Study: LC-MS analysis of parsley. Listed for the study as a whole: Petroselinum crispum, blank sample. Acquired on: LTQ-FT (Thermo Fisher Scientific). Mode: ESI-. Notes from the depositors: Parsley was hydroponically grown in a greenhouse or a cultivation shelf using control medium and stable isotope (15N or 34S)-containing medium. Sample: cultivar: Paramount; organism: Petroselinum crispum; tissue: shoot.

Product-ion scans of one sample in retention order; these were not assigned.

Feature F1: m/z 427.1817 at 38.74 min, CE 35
peak_list = [(381.221, 100)]

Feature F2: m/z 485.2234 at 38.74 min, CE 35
peak_list = [(439.351, 100), (441.200, 3)]

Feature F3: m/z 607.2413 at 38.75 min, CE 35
peak_list = [(337.105, 17), (341.063, 7), (412.999, 5), (427.278, 5), (431.325, 25), (501.384, 6), (519.245, 10), (534.147, 6), (545.230, 18), (547.379, 25), (561.472, 25), (563.434, 13), (571.515, 5), (589.324, 100)]

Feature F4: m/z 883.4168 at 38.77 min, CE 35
peak_list = [(364.254, 26), (497.369, 39), (642.598, 23), (674.392, 100), (692.081, 82), (706.560, 28), (707.318, 31), (747.252, 70), (775.385, 23), (796.526, 43), (821.845, 43), (837.162, 99), (839.255, 42), (863.406, 21)]

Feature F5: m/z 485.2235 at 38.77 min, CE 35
peak_list = [(319.264, 2), (439.278, 100), (441.188, 6)]

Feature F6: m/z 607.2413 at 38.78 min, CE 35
peak_list = [(172.975, 6), (431.244, 13), (445.335, 10), (457.364, 6), (487.408, 13), (489.335, 9), (515.622, 5), (519.352, 14), (527.507, 7), (547.434, 9), (559.236, 5), (563.655, 6), (571.256, 8), (589.376, 100)]

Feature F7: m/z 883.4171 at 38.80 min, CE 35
peak_list = [(485.288, 29), (493.573, 28), (674.410, 100), (692.324, 70), (762.241, 23), (775.164, 20), (795.512, 30), (797.332, 33), (823.073, 37), (836.966, 16), (838.681, 21), (839.385, 59), (847.053, 16), (864.994, 23)]

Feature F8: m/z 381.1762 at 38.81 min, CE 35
peak_list = [(161.008, 11), (233.078, 2), (249.072, 100)]

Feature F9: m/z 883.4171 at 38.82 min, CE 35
peak_list = [(349.369, 10), (383.286, 8), (583.360, 8), (674.362, 100), (677.082, 12), (692.425, 13), (706.613, 8), (707.406, 12), (729.395, 15), (777.326, 9), (821.508, 9), (839.256, 29), (864.093, 10), (865.073, 25)]

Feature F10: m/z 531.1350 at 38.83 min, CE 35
peak_list = [(193.228, 4), (245.050, 5), (337.137, 3), (355.281, 24), (369.142, 12), (379.101, 5), (425.164, 4), (451.012, 4), (461.117, 3), (469.351, 19), (485.255, 43), (487.350, 100), (512.376, 6), (513.415, 40)]

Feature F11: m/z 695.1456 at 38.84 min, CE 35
peak_list = [(399.179, 40), (485.375, 88), (509.367, 62), (518.514, 100), (596.311, 28), (607.388, 44), (617.445, 48), (629.126, 30), (650.390, 32), (663.156, 35), (665.228, 34), (672.521, 88), (676.574, 38), (677.612, 81)]

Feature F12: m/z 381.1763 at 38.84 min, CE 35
peak_list = [(161.069, 10), (249.128, 100), (293.089, 2), (363.292, 2)]

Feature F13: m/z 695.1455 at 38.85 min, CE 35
peak_list = [(279.029, 17), (465.905, 14), (475.264, 18), (518.474, 100), (519.257, 48), (524.298, 14), (532.665, 24), (575.439, 37), (602.560, 16), (607.344, 20), (620.351, 32), (629.182, 22), (663.365, 20), (677.435, 54)]

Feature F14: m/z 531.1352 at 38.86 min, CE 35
peak_list = [(197.183, 4), (279.135, 4), (329.071, 4), (355.211, 34), (369.228, 9), (379.244, 4), (413.039, 5), (469.076, 15), (471.356, 5), (485.345, 10), (487.295, 100), (495.451, 4), (512.667, 21), (513.398, 19)]

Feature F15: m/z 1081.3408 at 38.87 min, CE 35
peak_list = [(429.144, 17), (1037.408, 100), (1045.614, 50), (1062.472, 8), (1063.325, 81)]

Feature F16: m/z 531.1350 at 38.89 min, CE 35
peak_list = [(174.921, 2), (299.075, 3), (337.196, 3), (355.176, 32), (369.238, 9), (416.777, 3), (432.211, 2), (441.496, 3), (447.074, 3), (450.677, 2), (469.374, 11), (485.339, 9), (487.363, 100), (513.229, 16)]

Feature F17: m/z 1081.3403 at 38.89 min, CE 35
peak_list = [(449.311, 47), (507.656, 18), (643.121, 28), (679.110, 17), (757.261, 8), (779.549, 60), (921.256, 7), (1009.013, 22), (1019.187, 45), (1037.552, 7), (1058.707, 32), (1059.630, 17), (1062.806, 100), (1070.187, 35)]

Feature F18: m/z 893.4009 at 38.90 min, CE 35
peak_list = [(302.022, 64), (458.478, 41), (469.361, 42), (489.435, 39), (506.540, 29), (507.382, 45), (599.440, 50), (665.147, 30), (720.223, 37), (728.391, 31), (730.734, 48), (777.550, 40), (849.400, 100), (864.039, 73)]

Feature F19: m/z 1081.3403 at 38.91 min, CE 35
peak_list = [(498.249, 14), (550.099, 19), (584.369, 16), (704.300, 9), (716.103, 13), (741.688, 26), (855.638, 9), (953.560, 17), (996.722, 36), (1016.494, 36), (1038.243, 100), (1052.061, 8), (1058.604, 51), (1064.544, 8)]

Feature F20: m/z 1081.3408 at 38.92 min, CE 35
peak_list = [(503.254, 100), (877.148, 25), (1045.372, 50), (1050.700, 30)]

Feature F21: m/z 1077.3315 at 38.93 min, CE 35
peak_list = [(693.340, 27), (700.303, 33), (765.453, 12), (879.686, 22), (901.220, 81), (961.481, 24), (1033.415, 100), (1041.583, 73), (1058.593, 30), (1059.526, 76)]

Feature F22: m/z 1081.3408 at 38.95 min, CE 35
peak_list = [(424.177, 40), (589.409, 45), (618.082, 40), (652.269, 19), (663.498, 17), (702.076, 90), (778.462, 17), (857.719, 24), (913.184, 25), (943.927, 13), (996.499, 99), (1038.347, 100), (1052.647, 16), (1062.189, 21)]

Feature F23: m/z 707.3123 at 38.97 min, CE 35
peak_list = [(390.942, 7), (417.146, 6), (469.359, 14), (479.434, 5), (485.338, 48), (531.424, 6), (575.441, 9), (581.948, 9), (645.386, 31), (647.634, 28), (663.460, 45), (675.466, 10), (676.643, 19), (689.559, 100)]

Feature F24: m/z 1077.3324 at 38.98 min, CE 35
peak_list = [(355.662, 12), (695.489, 100), (753.402, 21), (794.724, 22), (873.337, 14), (901.622, 44), (943.807, 46), (948.619, 18), (1040.871, 93), (1058.632, 28)]

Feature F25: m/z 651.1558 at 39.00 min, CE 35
peak_list = [(285.050, 27), (327.124, 8), (429.259, 3), (447.158, 100), (488.319, 6), (489.236, 47), (591.352, 3), (606.274, 5)]

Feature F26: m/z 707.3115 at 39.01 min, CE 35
peak_list = [(304.787, 11), (350.871, 19), (496.851, 10), (503.219, 33), (545.431, 60), (562.103, 11), (575.362, 16), (586.799, 27), (617.176, 16), (645.484, 56), (647.487, 33), (659.369, 16), (688.925, 100), (689.539, 40)]

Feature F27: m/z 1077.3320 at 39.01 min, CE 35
peak_list = [(440.324, 30), (587.281, 95), (675.391, 39), (694.769, 22), (871.515, 9), (894.281, 100), (957.939, 79), (961.683, 10), (966.258, 84), (973.213, 61), (977.608, 53), (1001.806, 9), (1017.578, 14), (1060.627, 100)]

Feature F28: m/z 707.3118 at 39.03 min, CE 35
peak_list = [(235.016, 31), (343.353, 71), (417.365, 30), (431.337, 47), (515.246, 90), (526.941, 27), (531.243, 100), (535.123, 80), (599.350, 67), (600.859, 47), (601.494, 26), (643.425, 85), (676.322, 28), (689.502, 40)]

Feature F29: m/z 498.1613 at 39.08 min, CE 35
peak_list = [(157.049, 14), (160.813, 11), (173.016, 9), (174.957, 19), (306.125, 100), (321.229, 49), (322.187, 25), (417.427, 12), (437.278, 42), (438.249, 13), (451.363, 14), (461.344, 16), (479.248, 58), (480.391, 34)]

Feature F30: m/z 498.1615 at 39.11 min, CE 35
peak_list = [(175.032, 15), (306.169, 100), (321.188, 39), (322.129, 25), (379.254, 5), (417.359, 5), (437.127, 33), (438.299, 17), (451.411, 6), (452.333, 4), (461.386, 15), (462.106, 8), (479.279, 31), (480.352, 16)]

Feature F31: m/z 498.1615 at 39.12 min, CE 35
peak_list = [(157.036, 15), (161.007, 7), (175.033, 22), (306.092, 100), (321.255, 22), (322.264, 18), (337.332, 5), (380.406, 5), (391.327, 7), (417.367, 6), (437.405, 33), (438.321, 21), (479.341, 33), (480.416, 28)]

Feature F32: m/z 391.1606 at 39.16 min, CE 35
peak_list = [(287.142, 3), (329.213, 5), (331.125, 3), (333.153, 14), (343.225, 8), (345.194, 100), (347.191, 9), (359.183, 2), (361.313, 5), (373.164, 14)]

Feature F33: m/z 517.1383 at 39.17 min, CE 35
peak_list = [(167.134, 9), (189.014, 38), (193.038, 23), (205.089, 23), (211.064, 44), (223.165, 16), (249.177, 46), (341.230, 22), (355.227, 14), (417.205, 19), (457.457, 9), (473.229, 100), (475.396, 9), (499.533, 21)]

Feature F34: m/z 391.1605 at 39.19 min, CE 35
peak_list = [(333.308, 6), (343.178, 3), (345.239, 100), (373.263, 5)]

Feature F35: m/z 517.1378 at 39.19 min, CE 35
peak_list = [(189.019, 19), (193.103, 18), (211.095, 50), (248.969, 27), (293.114, 12), (313.129, 46), (354.873, 17), (385.060, 18), (455.156, 16), (457.266, 16), (461.277, 16), (473.426, 100), (475.229, 25), (481.334, 8)]

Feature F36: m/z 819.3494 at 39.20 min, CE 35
peak_list = [(322.066, 25), (481.680, 31), (497.362, 32), (511.439, 23), (642.491, 18), (643.554, 100), (694.190, 18), (731.308, 26), (732.646, 41), (733.448, 31), (739.735, 23), (775.326, 93), (800.037, 29), (801.287, 77)]

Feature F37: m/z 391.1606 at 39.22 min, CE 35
peak_list = [(331.221, 2), (333.268, 7), (343.214, 5), (345.180, 100), (347.268, 2), (361.088, 3), (373.120, 8)]

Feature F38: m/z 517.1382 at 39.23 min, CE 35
peak_list = [(146.989, 15), (166.941, 12), (186.876, 12), (189.114, 69), (205.094, 20), (211.104, 100), (223.022, 17), (249.099, 69), (283.054, 25), (341.303, 22), (355.307, 14), (473.332, 59), (481.558, 11), (499.137, 12)]

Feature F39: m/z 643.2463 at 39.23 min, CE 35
peak_list = [(215.074, 20), (287.267, 35), (295.324, 19), (387.381, 26), (430.982, 17), (445.247, 17), (449.417, 26), (453.172, 21), (465.549, 26), (467.206, 93), (481.344, 44), (525.216, 17), (527.453, 21), (625.349, 100)]

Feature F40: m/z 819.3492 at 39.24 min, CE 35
peak_list = [(457.114, 22), (497.415, 28), (500.463, 21), (577.490, 23), (643.457, 64), (668.578, 42), (731.605, 35), (733.421, 33), (739.138, 28), (774.501, 33), (775.381, 70), (800.652, 23), (801.350, 100), (802.677, 23)]

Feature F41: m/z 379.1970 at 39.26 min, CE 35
peak_list = [(199.098, 6), (217.108, 100), (241.095, 2), (289.175, 5), (319.246, 16), (333.226, 17), (335.347, 10), (343.317, 7), (361.190, 90)]

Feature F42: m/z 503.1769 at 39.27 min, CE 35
peak_list = [(175.026, 11), (193.074, 19), (194.945, 11), (299.092, 24), (327.262, 12), (337.161, 68), (355.112, 100), (399.216, 13), (417.300, 15), (443.266, 28), (457.367, 21), (459.119, 33), (484.589, 18), (485.290, 62)]

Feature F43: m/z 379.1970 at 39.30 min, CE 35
peak_list = [(169.028, 2), (181.101, 2), (199.199, 13), (217.193, 96), (241.265, 4), (289.255, 2), (319.293, 10), (333.079, 10), (335.306, 6), (343.197, 4), (360.249, 3), (361.314, 100)]

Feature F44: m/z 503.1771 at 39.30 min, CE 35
peak_list = [(157.002, 4), (174.956, 11), (192.985, 17), (195.089, 5), (299.118, 23), (327.196, 17), (337.097, 54), (355.085, 100), (399.179, 9), (417.278, 10), (443.253, 12), (457.401, 30), (459.257, 27), (485.215, 52)]

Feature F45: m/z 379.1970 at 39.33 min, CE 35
peak_list = [(199.159, 7), (217.189, 100), (241.055, 3), (259.208, 3), (289.144, 8), (298.841, 2), (319.184, 27), (333.311, 15), (335.260, 6), (343.269, 8), (361.226, 88)]

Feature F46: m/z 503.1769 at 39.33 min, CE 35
peak_list = [(175.069, 10), (193.059, 17), (299.265, 36), (327.060, 28), (337.173, 73), (355.137, 100), (399.187, 17), (417.243, 19), (443.281, 24), (456.475, 18), (457.358, 36), (459.281, 25), (467.277, 11), (485.212, 89)]

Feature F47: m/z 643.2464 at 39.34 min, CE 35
peak_list = [(241.074, 19), (393.254, 55), (467.349, 54), (468.979, 43), (495.266, 26), (507.251, 23), (527.227, 29), (547.293, 20), (567.190, 32), (583.220, 31), (599.383, 56), (621.535, 23), (624.327, 20), (625.461, 100)]

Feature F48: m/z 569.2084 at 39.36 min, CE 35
peak_list = [(377.274, 15), (393.353, 37), (407.372, 6), (434.436, 9), (473.220, 6), (479.208, 10), (507.301, 9), (509.417, 55), (521.585, 10), (522.333, 7), (525.305, 100), (527.455, 38), (549.971, 7), (551.368, 42)]

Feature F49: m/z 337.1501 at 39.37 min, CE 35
peak_list = [(100.972, 78), (112.987, 99), (119.015, 100), (125.002, 7), (130.907, 24), (143.039, 77), (148.932, 8), (156.987, 12), (160.884, 33), (173.032, 43), (175.155, 30), (179.030, 28), (193.054, 11), (319.214, 7)]

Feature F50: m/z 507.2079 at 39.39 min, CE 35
peak_list = [(461.221, 100), (489.364, 2)]

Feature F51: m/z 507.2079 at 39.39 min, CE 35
peak_list = [(157.084, 3), (190.773, 3), (193.006, 3), (333.265, 2), (370.418, 3), (447.333, 8), (461.385, 36), (462.263, 100), (469.949, 4), (471.493, 4), (472.501, 4), (489.248, 25), (490.428, 31)]

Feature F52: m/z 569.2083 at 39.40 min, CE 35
peak_list = [(231.215, 4), (244.984, 4), (365.336, 4), (377.320, 9), (393.357, 23), (439.352, 4), (507.410, 5), (509.198, 27), (523.299, 10), (525.324, 100), (527.311, 8), (533.497, 8), (550.346, 6), (551.315, 39)]

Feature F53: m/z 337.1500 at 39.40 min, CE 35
peak_list = [(100.862, 47), (113.017, 82), (115.006, 7), (118.918, 100), (124.875, 6), (130.977, 29), (143.078, 43), (149.008, 5), (160.914, 22), (172.907, 21), (175.134, 27), (178.875, 31), (293.147, 7), (319.260, 7)]

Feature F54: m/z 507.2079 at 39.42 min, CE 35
peak_list = [(461.357, 100), (489.368, 2)]

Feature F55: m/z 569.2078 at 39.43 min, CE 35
peak_list = [(375.360, 4), (393.430, 7), (509.347, 6), (523.296, 3), (525.388, 100), (527.380, 3), (551.342, 10)]

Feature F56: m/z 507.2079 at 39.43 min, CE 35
peak_list = [(174.931, 4), (315.370, 3), (319.341, 4), (333.250, 2), (447.200, 9), (448.319, 2), (461.231, 100), (462.339, 70), (464.329, 3), (471.151, 2), (489.279, 16), (490.453, 27)]

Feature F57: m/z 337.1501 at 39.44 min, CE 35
peak_list = [(100.947, 91), (113.020, 73), (118.898, 100), (124.932, 13), (130.938, 29), (142.906, 65), (148.903, 31), (161.027, 29), (167.030, 7), (173.072, 30), (175.057, 22), (179.083, 29), (275.201, 7), (319.327, 8)]

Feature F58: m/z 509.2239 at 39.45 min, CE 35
peak_list = [(157.115, 2), (175.035, 3), (333.239, 8), (334.270, 4), (403.288, 5), (449.340, 5), (450.289, 5), (463.286, 21), (464.367, 100), (466.184, 2), (491.279, 11), (492.370, 11)]

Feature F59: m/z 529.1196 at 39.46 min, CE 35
peak_list = [(161.114, 12), (205.138, 18), (283.033, 6), (304.931, 6), (323.247, 18), (399.262, 9), (404.955, 6), (412.444, 14), (482.925, 11), (483.527, 12), (485.118, 100), (493.401, 6), (506.599, 8), (510.852, 34)]

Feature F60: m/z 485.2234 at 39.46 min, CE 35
peak_list = [(439.347, 100), (467.309, 3)]

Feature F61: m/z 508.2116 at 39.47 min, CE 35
peak_list = [(175.021, 6), (289.216, 3), (313.340, 4), (315.268, 5), (319.197, 4), (447.155, 19), (448.150, 7), (461.247, 100), (462.350, 74), (464.332, 7), (471.250, 3), (472.326, 5), (489.310, 18), (490.363, 58)]

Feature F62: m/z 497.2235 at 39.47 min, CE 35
peak_list = [(255.218, 3), (289.021, 2), (306.076, 22), (307.189, 23), (322.205, 7), (438.487, 3), (453.360, 100), (461.371, 5), (462.252, 3), (463.291, 12), (480.271, 6), (481.379, 2)]

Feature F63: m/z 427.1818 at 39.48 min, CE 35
peak_list = [(381.290, 100)]

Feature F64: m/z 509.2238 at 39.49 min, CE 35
peak_list = [(156.983, 5), (161.049, 3), (175.040, 9), (333.171, 15), (334.271, 6), (403.123, 3), (429.256, 3), (449.480, 9), (450.211, 9), (463.466, 15), (464.303, 100), (466.357, 4), (491.255, 18), (492.319, 12)]

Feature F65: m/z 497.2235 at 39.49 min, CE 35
peak_list = [(175.096, 5), (306.128, 23), (307.148, 16), (321.336, 3), (322.259, 7), (355.129, 4), (418.359, 3), (438.289, 8), (439.269, 4), (453.308, 100), (461.238, 4), (463.291, 34), (480.349, 5), (481.389, 3)]

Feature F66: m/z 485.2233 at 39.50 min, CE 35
peak_list = [(439.336, 100)]

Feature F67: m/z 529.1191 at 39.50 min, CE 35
peak_list = [(158.096, 37), (205.102, 18), (229.149, 26), (302.977, 16), (353.196, 21), (362.387, 16), (367.396, 25), (378.159, 33), (379.324, 38), (408.501, 18), (483.274, 39), (485.148, 100), (492.978, 21), (510.370, 31)]

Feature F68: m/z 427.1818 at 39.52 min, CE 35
peak_list = [(381.200, 100)]

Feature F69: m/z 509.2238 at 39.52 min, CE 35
peak_list = [(175.005, 8), (333.226, 12), (334.345, 7), (391.327, 3), (403.221, 3), (429.440, 3), (449.189, 15), (450.391, 6), (463.285, 69), (464.266, 100), (491.395, 14), (492.402, 6)]

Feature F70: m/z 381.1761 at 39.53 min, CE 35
peak_list = [(161.057, 11), (177.059, 44), (233.106, 2), (249.203, 100)]

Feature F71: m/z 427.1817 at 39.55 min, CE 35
peak_list = [(381.237, 100)]

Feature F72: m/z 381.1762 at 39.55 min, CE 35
peak_list = [(160.972, 9), (176.968, 32), (232.997, 4), (249.107, 100)]

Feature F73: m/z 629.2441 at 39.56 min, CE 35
peak_list = [(235.137, 8), (273.143, 51), (291.328, 100), (337.099, 17), (443.253, 89), (457.119, 22), (483.336, 10), (484.380, 32), (485.403, 9), (497.258, 15), (526.354, 18), (555.298, 13), (585.114, 13), (611.275, 27)]

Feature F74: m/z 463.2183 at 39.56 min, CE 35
peak_list = [(142.867, 8), (148.990, 8), (161.014, 47), (178.962, 3), (190.989, 4), (233.138, 9), (293.163, 13), (296.313, 3), (331.133, 100), (343.318, 3), (368.219, 4), (373.145, 5), (417.260, 7), (445.208, 5)]

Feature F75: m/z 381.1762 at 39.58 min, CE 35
peak_list = [(161.014, 10), (177.068, 29), (249.103, 100)]

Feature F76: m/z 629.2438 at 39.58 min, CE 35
peak_list = [(273.227, 80), (291.188, 100), (337.074, 59), (443.260, 92), (457.187, 9), (483.368, 13), (484.307, 41), (485.364, 11), (497.523, 8), (526.280, 17), (566.283, 11), (585.292, 9), (610.626, 10), (611.382, 24)]

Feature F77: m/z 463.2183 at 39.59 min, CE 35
peak_list = [(143.060, 13), (149.011, 11), (158.879, 4), (160.992, 40), (178.965, 11), (190.971, 6), (233.118, 16), (253.095, 6), (293.208, 22), (330.077, 9), (331.224, 100), (416.301, 3), (417.409, 6), (445.215, 4)]

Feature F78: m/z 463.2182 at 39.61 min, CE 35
peak_list = [(142.893, 4), (148.953, 9), (160.992, 44), (179.048, 8), (191.037, 5), (233.170, 11), (293.270, 8), (294.153, 6), (295.305, 4), (330.225, 7), (331.203, 100), (359.731, 6), (417.221, 3), (445.222, 3)]

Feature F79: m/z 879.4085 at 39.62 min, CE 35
peak_list = [(384.292, 18), (480.746, 13), (497.230, 10), (499.374, 14), (505.418, 16), (581.369, 10), (593.308, 16), (702.557, 16), (706.495, 9), (816.971, 15), (835.265, 100), (859.942, 23), (860.786, 29), (861.457, 10)]

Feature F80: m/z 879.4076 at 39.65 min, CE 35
peak_list = [(414.339, 18), (417.207, 64), (440.514, 18), (460.262, 21), (497.273, 39), (507.304, 23), (702.485, 26), (782.825, 27), (801.662, 21), (830.054, 32), (834.670, 100), (835.560, 55), (860.426, 19), (861.361, 42)]

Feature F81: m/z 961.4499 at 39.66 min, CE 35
peak_list = [(380.386, 5), (485.069, 4), (632.331, 4), (639.437, 8), (649.000, 5), (728.286, 5), (729.708, 14), (829.870, 13), (875.989, 17), (916.812, 17), (917.549, 100), (929.294, 6), (942.897, 10), (943.507, 13)]

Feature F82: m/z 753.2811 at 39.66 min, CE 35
peak_list = [(327.276, 21), (509.592, 17), (516.938, 15), (573.214, 25), (577.487, 41), (591.217, 33), (608.378, 18), (618.818, 18), (632.313, 35), (691.245, 22), (694.495, 14), (709.185, 100), (717.126, 35), (735.526, 92)]

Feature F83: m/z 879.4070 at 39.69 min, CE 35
peak_list = [(397.203, 25), (507.303, 70), (586.862, 40), (702.684, 60), (703.361, 28), (717.443, 28), (791.417, 23), (817.288, 34), (823.259, 32), (834.776, 100), (835.577, 93), (859.040, 28), (860.916, 74), (862.020, 59)]

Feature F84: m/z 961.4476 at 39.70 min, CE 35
peak_list = [(419.437, 4), (529.133, 2), (599.584, 9), (684.152, 2), (785.653, 8), (875.530, 4), (895.349, 5), (916.225, 8), (917.492, 100), (925.445, 14), (929.240, 3), (938.711, 7), (941.210, 4), (943.676, 6)]

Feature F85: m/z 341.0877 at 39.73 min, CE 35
peak_list = [(136.936, 100), (161.104, 2), (179.061, 3)]

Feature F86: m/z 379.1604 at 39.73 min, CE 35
peak_list = [(155.098, 7), (171.115, 2), (199.060, 8), (201.181, 2), (213.215, 8), (217.082, 100), (259.226, 20), (271.122, 2), (361.274, 13)]

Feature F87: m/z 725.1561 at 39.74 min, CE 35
peak_list = [(441.459, 9), (477.316, 34), (519.268, 29), (525.438, 10), (549.506, 16), (561.128, 7), (567.465, 11), (585.123, 10), (591.383, 18), (608.303, 11), (623.263, 10), (681.198, 100), (706.388, 29), (707.485, 61)]

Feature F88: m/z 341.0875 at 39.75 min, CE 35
peak_list = [(136.953, 100), (179.075, 5)]

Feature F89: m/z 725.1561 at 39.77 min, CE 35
peak_list = [(463.276, 32), (477.072, 30), (562.949, 25), (583.730, 20), (591.428, 19), (612.426, 35), (644.553, 19), (649.395, 33), (676.402, 17), (680.501, 46), (681.397, 100), (693.269, 38), (706.349, 65), (707.292, 61)]

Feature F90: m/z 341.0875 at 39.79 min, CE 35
peak_list = [(136.941, 100), (179.097, 8)]

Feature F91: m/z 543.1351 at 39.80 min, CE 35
peak_list = [(200.998, 4), (267.252, 4), (317.226, 3), (380.246, 9), (381.179, 4), (427.168, 11), (455.400, 5), (468.302, 5), (483.084, 12), (499.224, 100), (500.112, 9), (507.339, 4), (511.088, 7), (525.066, 18)]
